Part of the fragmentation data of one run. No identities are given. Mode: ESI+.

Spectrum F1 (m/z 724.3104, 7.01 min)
- (683.236 100)
- (685.235 30)
- (684.238 29)
- (686.240 15)
- (667.204 12)
- (415.113 10)
- (669.203 9)
- (721.350 8)
- (399.086 7)
- (627.170 5)

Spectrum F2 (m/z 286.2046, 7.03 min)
- (186.062 100)
- (188.078 34)
- (147.070 32)
- (175.062 28)
- (146.067 26)
- (187.069 25)
- (159.072 22)
- (284.332 17)
- (212.109 17)
- (160.073 16)

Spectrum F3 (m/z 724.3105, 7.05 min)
- (683.232 100)
- (685.232 32)
- (684.237 31)
- (667.198 11)
- (399.075 5)
- (686.229 5)
- (241.199 5)
- (433.106 5)
- (369.078 5)
- (669.191 5)

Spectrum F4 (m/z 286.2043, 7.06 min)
- (186.057 100)
- (188.079 51)
- (146.063 37)
- (175.069 37)
- (159.075 33)
- (187.062 19)
- (202.092 15)
- (198.088 11)
- (156.082 10)
- (147.067 10)

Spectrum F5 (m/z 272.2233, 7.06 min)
- (184.075 100)
- (270.192 90)
- (185.084 65)
- (159.070 65)
- (172.083 60)
- (186.090 51)
- (160.073 28)
- (198.097 26)
- (144.080 19)
- (132.042 18)

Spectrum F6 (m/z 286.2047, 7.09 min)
- (186.059 100)
- (175.063 93)
- (159.071 38)
- (188.085 17)
- (214.080 17)
- (212.108 15)
- (211.106 15)
- (162.056 14)
- (200.071 14)
- (199.112 12)

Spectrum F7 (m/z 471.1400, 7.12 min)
- (172.119 100)
- (116.056 42)
- (286.031 15)
- (421.949 8)
- (288.048 8)
- (412.367 7)
- (117.060 7)
- (454.420 6)
- (217.198 6)
- (273.190 6)

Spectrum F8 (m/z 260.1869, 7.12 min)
- (175.068 100)
- (147.063 79)
- (159.068 50)
- (188.076 46)
- (186.066 40)
- (202.092 37)
- (173.077 36)
- (214.165 29)
- (198.088 23)
- (215.127 23)

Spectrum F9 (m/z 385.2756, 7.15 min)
- (273.125 100)
- (160.999 41)
- (102.014 23)
- (118.979 16)
- (274.127 8)
- (275.122 7)
- (162.993 5)
- (231.102 4)
- (322.316 3)
- (214.138 2)

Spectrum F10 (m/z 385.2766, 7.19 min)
- (273.127 100)
- (160.999 47)
- (102.016 24)
- (274.127 14)
- (118.978 12)
- (162.997 5)
- (275.124 5)
- (231.106 4)
- (162.000 3)

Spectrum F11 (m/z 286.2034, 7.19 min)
- (175.066 100)
- (186.059 67)
- (159.073 36)
- (214.092 28)
- (172.089 24)
- (198.097 24)
- (284.206 22)
- (188.079 21)
- (174.052 20)
- (185.070 16)

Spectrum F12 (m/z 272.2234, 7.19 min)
- (270.189 100)
- (185.085 47)
- (159.073 44)
- (172.082 41)
- (184.077 40)
- (145.057 15)
- (200.105 11)
- (173.081 10)
- (186.098 9)
- (130.065 9)

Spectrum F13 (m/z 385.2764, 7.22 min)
- (273.126 100)
- (161.000 96)
- (102.016 35)
- (274.131 12)
- (275.114 11)
- (118.981 10)
- (162.993 6)
- (129.986 4)
- (161.992 4)
- (116.057 4)

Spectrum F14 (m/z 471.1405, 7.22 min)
- (469.393 100)
- (172.121 47)
- (116.056 15)
- (286.039 5)
- (128.146 5)
- (468.444 4)
- (118.056 4)
- (174.120 4)
- (288.045 4)
- (268.024 3)

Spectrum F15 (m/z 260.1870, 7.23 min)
- (175.068 100)
- (176.068 39)
- (148.074 26)
- (200.078 16)
- (170.056 16)
- (243.186 15)
- (184.083 14)
- (147.075 13)
- (258.168 13)
- (174.053 13)

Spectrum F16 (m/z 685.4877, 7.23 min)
- (617.500 100)
- (320.935 93)
- (180.177 74)
- (285.024 71)
- (226.955 64)
- (425.351 59)
- (497.397 57)
- (498.279 57)
- (447.454 55)
- (158.972 52)

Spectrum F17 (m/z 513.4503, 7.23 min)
- (172.121 100)
- (511.423 37)
- (475.291 30)
- (173.121 28)
- (363.179 26)
- (510.360 26)
- (116.055 23)
- (225.201 23)
- (249.790 23)
- (268.034 20)

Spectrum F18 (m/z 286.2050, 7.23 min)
- (186.063 100)
- (175.068 60)
- (172.074 49)
- (188.083 48)
- (176.067 30)
- (184.083 26)
- (159.068 24)
- (200.080 21)
- (185.083 21)
- (147.071 19)

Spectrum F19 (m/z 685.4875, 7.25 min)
- (617.507 100)
- (599.310 63)
- (478.167 52)
- (501.171 52)
- (226.955 50)
- (439.214 50)
- (308.161 46)
- (270.199 44)
- (366.893 42)
- (348.974 40)

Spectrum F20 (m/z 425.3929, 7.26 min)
- (423.323 100)
- (393.297 22)
- (357.142 15)
- (391.252 13)
- (298.205 12)
- (366.259 12)
- (407.283 12)
- (392.274 10)
- (422.857 10)
- (408.304 10)

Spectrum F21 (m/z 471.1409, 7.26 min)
- (172.121 100)
- (469.392 62)
- (116.059 24)
- (173.122 20)
- (408.832 5)
- (468.367 5)
- (457.052 4)
- (425.023 4)
- (174.129 4)
- (354.101 3)

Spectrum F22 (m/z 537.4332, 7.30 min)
- (469.371 100)
- (535.353 97)
- (145.111 66)
- (149.139 66)
- (236.052 55)
- (519.269 53)
- (497.291 39)

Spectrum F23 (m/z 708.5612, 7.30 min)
- (495.272 100)
- (607.396 76)
- (551.336 75)
- (439.210 33)
- (608.400 33)
- (663.464 27)
- (496.276 26)
- (552.341 16)
- (440.213 15)
- (553.343 15)

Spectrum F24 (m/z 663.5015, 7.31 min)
- (495.270 100)
- (551.340 96)
- (496.275 86)
- (439.205 60)
- (383.145 52)
- (440.208 44)
- (552.338 35)
- (607.393 33)
- (327.083 30)
- (608.401 15)

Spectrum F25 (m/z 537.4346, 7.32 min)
- (497.278 100)
- (158.964 72)
- (254.070 32)
- (535.415 32)
- (363.191 30)
- (311.358 28)
- (535.267 28)

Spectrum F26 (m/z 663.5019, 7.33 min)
- (495.274 100)
- (551.338 90)
- (439.209 79)
- (383.146 47)
- (496.273 32)
- (552.338 22)
- (607.400 19)
- (384.153 15)
- (328.086 15)
- (608.390 12)

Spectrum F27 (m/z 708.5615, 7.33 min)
- (495.266 100)
- (607.398 75)
- (551.337 48)
- (439.214 30)
- (552.328 30)
- (496.275 24)
- (449.263 15)
- (663.454 15)
- (608.404 14)
- (440.215 14)

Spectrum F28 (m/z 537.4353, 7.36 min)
- (497.281 100)
- (369.206 41)
- (479.479 33)
- (466.187 28)
- (441.227 27)
- (520.026 24)
- (363.167 23)
- (483.255 23)
- (419.222 18)
- (171.974 15)

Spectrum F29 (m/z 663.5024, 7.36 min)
- (495.272 100)
- (439.207 59)
- (551.336 50)
- (383.148 37)
- (496.273 27)
- (552.340 24)
- (607.405 20)
- (327.088 12)
- (608.409 11)
- (553.353 8)

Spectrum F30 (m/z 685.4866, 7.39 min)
- (496.275 100)
- (440.203 54)
- (681.819 40)
- (173.083 37)
- (381.380 36)
- (670.367 36)
- (600.185 34)
- (498.280 33)
- (351.062 30)

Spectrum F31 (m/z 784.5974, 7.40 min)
- (122.101 100)
- (124.090 15)
- (123.104 13)
- (273.204 9)
- (495.292 7)
- (158.972 6)
- (256.260 6)
- (610.425 6)
- (116.153 5)
- (607.394 5)

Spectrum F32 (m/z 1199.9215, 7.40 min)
- (537.402 100)
- (538.404 28)
- (685.443 16)
- (539.404 9)
- (686.447 6)

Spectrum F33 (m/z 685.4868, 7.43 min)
- (179.084 100)
- (463.384 90)
- (571.689 79)
- (682.552 79)
- (368.997 72)
- (632.080 66)

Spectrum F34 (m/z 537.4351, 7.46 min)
- (391.226 100)
- (369.212 69)
- (472.859 41)
- (405.207 35)
- (370.204 29)
- (371.215 28)
- (493.369 28)
- (494.389 25)
- (162.138 24)
- (172.083 24)

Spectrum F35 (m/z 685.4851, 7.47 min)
- (645.380 100)
- (226.956 92)
- (646.391 65)
- (173.088 50)
- (473.122 44)
- (265.962 40)
- (580.532 37)
- (644.577 37)

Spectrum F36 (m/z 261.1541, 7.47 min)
- (175.069 100)
- (188.085 24)
- (186.095 18)
- (158.065 16)
- (98.061 15)
- (189.090 14)
- (249.137 13)
- (146.065 12)
- (129.065 12)
- (159.071 12)

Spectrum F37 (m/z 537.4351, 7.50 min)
- (369.206 100)
- (534.359 100)
- (102.065 93)
- (535.829 90)
- (196.122 87)
- (180.803 77)
- (535.406 73)
- (291.083 67)

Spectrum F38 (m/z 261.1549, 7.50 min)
- (175.068 100)
- (147.067 69)
- (186.095 51)
- (159.070 45)
- (162.057 42)
- (188.074 31)
- (168.175 23)
- (132.073 15)
- (176.074 12)

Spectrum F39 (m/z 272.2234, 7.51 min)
- (159.074 100)
- (270.196 84)
- (184.080 52)
- (172.080 48)
- (173.096 34)
- (186.095 20)
- (215.139 20)
- (175.072 19)
- (258.131 18)
- (144.046 17)

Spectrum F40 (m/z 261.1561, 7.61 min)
- (175.064 100)
- (188.076 53)
- (146.065 44)
- (147.068 32)
- (186.101 23)
- (189.081 22)
- (133.049 21)
- (187.097 16)
- (162.057 16)
- (245.119 11)

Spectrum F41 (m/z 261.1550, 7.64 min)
- (175.069 100)
- (147.074 43)
- (188.069 40)
- (160.067 25)
- (172.079 25)
- (134.088 18)
- (159.069 18)
- (176.071 17)
- (162.062 15)
- (186.104 14)

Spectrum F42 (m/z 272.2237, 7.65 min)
- (270.192 100)
- (159.069 52)
- (184.085 37)
- (175.073 28)
- (172.135 14)
- (160.091 14)
- (185.088 14)
- (186.087 14)
- (173.083 13)
- (200.115 9)

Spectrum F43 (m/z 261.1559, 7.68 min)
- (175.068 100)
- (159.069 66)
- (261.160 63)
- (188.077 43)
- (146.065 35)
- (176.060 31)
- (147.075 27)
- (160.083 23)
- (118.071 22)
- (190.082 22)

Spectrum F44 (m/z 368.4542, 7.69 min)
- (184.205 100)
- (324.337 66)
- (365.114 66)

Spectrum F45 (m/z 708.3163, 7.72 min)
- (667.248 100)
- (669.236 49)
- (668.251 31)
- (670.248 19)
- (653.208 18)
- (651.209 17)
- (299.037 13)
- (383.089 12)
- (533.212 9)
- (461.084 8)

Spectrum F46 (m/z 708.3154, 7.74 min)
- (667.247 100)
- (668.246 34)
- (669.250 26)
- (651.221 18)
- (670.240 17)
- (226.956 16)
- (281.143 12)
- (333.089 11)
- (343.070 10)
- (598.158 10)

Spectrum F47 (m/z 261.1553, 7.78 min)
- (175.067 100)
- (147.066 26)
- (237.259 23)
- (189.099 22)
- (188.079 19)
- (172.096 17)
- (176.086 16)
- (186.100 16)
- (120.053 15)
- (245.129 14)

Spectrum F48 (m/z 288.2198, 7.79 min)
- (286.190 100)
- (186.058 59)
- (175.070 46)
- (146.065 32)
- (176.078 28)
- (162.065 26)
- (202.095 21)
- (130.073 15)
- (188.136 15)
- (118.078 13)

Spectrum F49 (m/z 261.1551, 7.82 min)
- (146.066 100)
- (188.080 99)
- (175.069 92)
- (162.065 67)
- (159.079 54)
- (158.065 39)
- (176.079 36)
- (93.058 33)
- (90.980 30)
- (204.102 28)

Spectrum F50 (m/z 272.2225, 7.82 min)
- (270.190 100)
- (184.082 92)
- (159.072 54)
- (185.088 36)
- (172.082 31)
- (173.082 27)
- (116.050 21)
- (132.080 18)
- (168.084 18)
- (177.077 14)

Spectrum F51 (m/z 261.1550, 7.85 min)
- (175.066 100)
- (158.065 59)
- (214.177 39)
- (259.166 39)
- (159.069 30)
- (162.057 29)
- (146.065 27)
- (189.081 26)
- (176.064 21)

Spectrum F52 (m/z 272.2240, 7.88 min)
- (159.072 100)
- (270.195 88)
- (184.084 80)
- (185.087 43)
- (172.079 35)
- (198.100 20)
- (160.083 18)
- (228.129 17)
- (155.058 17)
- (170.057 13)

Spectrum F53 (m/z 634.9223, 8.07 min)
- (226.956 100)
- (474.326 39)
- (530.377 37)
- (158.970 23)
- (587.457 20)
- (419.260 17)
- (586.444 16)
- (475.312 12)
- (418.257 12)
- (90.980 10)

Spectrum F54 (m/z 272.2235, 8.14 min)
- (159.071 100)
- (270.193 70)
- (186.095 53)
- (172.080 39)
- (185.085 38)
- (175.064 26)
- (258.182 22)
- (168.084 20)
- (216.103 17)
- (173.079 16)

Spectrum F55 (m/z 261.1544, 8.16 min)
- (175.069 100)
- (146.065 53)
- (147.066 42)
- (199.106 40)
- (133.049 37)
- (188.077 29)
- (186.069 26)
- (159.068 22)
- (176.077 20)
- (174.062 19)

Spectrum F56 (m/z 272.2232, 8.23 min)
- (270.190 100)
- (184.082 60)
- (185.088 28)
- (159.077 14)
- (187.105 13)
- (84.966 12)
- (214.102 12)
- (168.087 11)
- (146.065 11)
- (171.072 10)

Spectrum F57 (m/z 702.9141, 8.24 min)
- (226.955 100)
- (158.973 44)
- (645.386 18)
- (227.965 17)
- (430.918 15)
- (294.945 12)
- (176.043 11)
- (451.889 11)
- (496.346 10)
- (588.685 9)

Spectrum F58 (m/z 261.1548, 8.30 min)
- (175.069 100)
- (188.074 63)
- (172.108 30)
- (147.076 26)
- (189.070 22)
- (246.157 22)
- (116.057 22)
- (119.077 21)
- (162.073 16)
- (242.163 15)

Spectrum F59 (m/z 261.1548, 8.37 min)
- (175.065 100)
- (176.072 51)
- (186.101 38)
- (200.097 33)
- (147.072 26)
- (217.097 26)
- (242.153 26)
- (188.083 22)
- (172.116 21)
- (184.083 19)

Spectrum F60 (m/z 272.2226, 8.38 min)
- (184.073 100)
- (270.193 100)
- (159.072 75)
- (172.078 67)
- (175.072 30)
- (187.070 30)
- (160.075 27)
- (167.077 25)
- (212.111 25)
- (186.099 23)

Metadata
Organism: Pseudomonas aeruginosa
Mass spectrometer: microTOF LC
Study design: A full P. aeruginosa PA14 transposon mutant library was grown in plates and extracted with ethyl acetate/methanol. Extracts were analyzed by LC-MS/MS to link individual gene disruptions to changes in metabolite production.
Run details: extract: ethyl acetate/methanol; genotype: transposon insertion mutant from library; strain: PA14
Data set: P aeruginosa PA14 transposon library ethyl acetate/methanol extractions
